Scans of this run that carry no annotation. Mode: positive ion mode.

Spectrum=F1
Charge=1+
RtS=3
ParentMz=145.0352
122.019|100,
121.966|12,
84.960|12,
97.008|6,
104.008|4,
126.956|3

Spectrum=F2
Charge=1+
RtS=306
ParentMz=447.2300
447.235|100,
319.152|42,
189.868|3,
147.118|3,
75.907|2

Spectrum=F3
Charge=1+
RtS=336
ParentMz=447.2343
447.232|100,
119.086|14,
184.074|7,
133.127|6,
86.864|5

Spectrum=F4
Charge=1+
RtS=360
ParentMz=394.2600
394.265|100,
200.176|13,
179.026|12,
154.038|11

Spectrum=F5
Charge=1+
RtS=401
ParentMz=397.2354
397.235|100,
85.029|6,
119.086|6,
184.074|6,
183.152|5,
379.368|4,
55.055|3

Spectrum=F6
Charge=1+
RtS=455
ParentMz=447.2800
183.042|100,
155.011|74,
98.984|25,
134.982|9,
313.272|7,
184.074|7,
86.096|6,
150.856|5,
261.330|5,
90.936|4

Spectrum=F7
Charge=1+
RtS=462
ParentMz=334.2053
311.189|100,
293.179|62,
334.204|4,
120.804|4,
261.626|4,
52.477|3,
50.348|3

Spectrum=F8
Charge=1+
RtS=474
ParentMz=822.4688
184.074|100,
327.227|20,
86.097|14,
125.000|5,
88.997|3

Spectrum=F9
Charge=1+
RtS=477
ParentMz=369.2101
369.210|100,
366.026|7,
168.091|6,
300.091|6,
278.937|5

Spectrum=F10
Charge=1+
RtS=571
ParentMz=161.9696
58.993|100

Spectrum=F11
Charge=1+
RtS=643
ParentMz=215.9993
87.977|100,
173.989|35,
160.587|6,
183.912|5,
74.190|5

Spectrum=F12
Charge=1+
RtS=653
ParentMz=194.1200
194.117|100,
135.044|62,
58.066|13,
87.977|7,
56.066|5

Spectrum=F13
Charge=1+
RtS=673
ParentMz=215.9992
87.977|100,
173.989|39

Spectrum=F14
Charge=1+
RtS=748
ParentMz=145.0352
122.019|100,
121.966|72,
62.929|12,
126.956|9,
103.955|9,
84.960|9,
118.967|8,
97.008|6,
104.009|5,
72.937|4,
90.948|4,
55.935|3

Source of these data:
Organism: Mus musculus
MS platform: Q Exactive
Preparation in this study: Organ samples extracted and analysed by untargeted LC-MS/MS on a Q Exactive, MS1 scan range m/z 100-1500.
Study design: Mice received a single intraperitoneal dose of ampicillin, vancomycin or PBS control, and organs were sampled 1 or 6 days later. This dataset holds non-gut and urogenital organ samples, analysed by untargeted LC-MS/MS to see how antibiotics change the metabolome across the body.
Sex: female
Material: lung
Data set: ABX 3D Mouse Plates 22-28
Keywords: 3DMouse
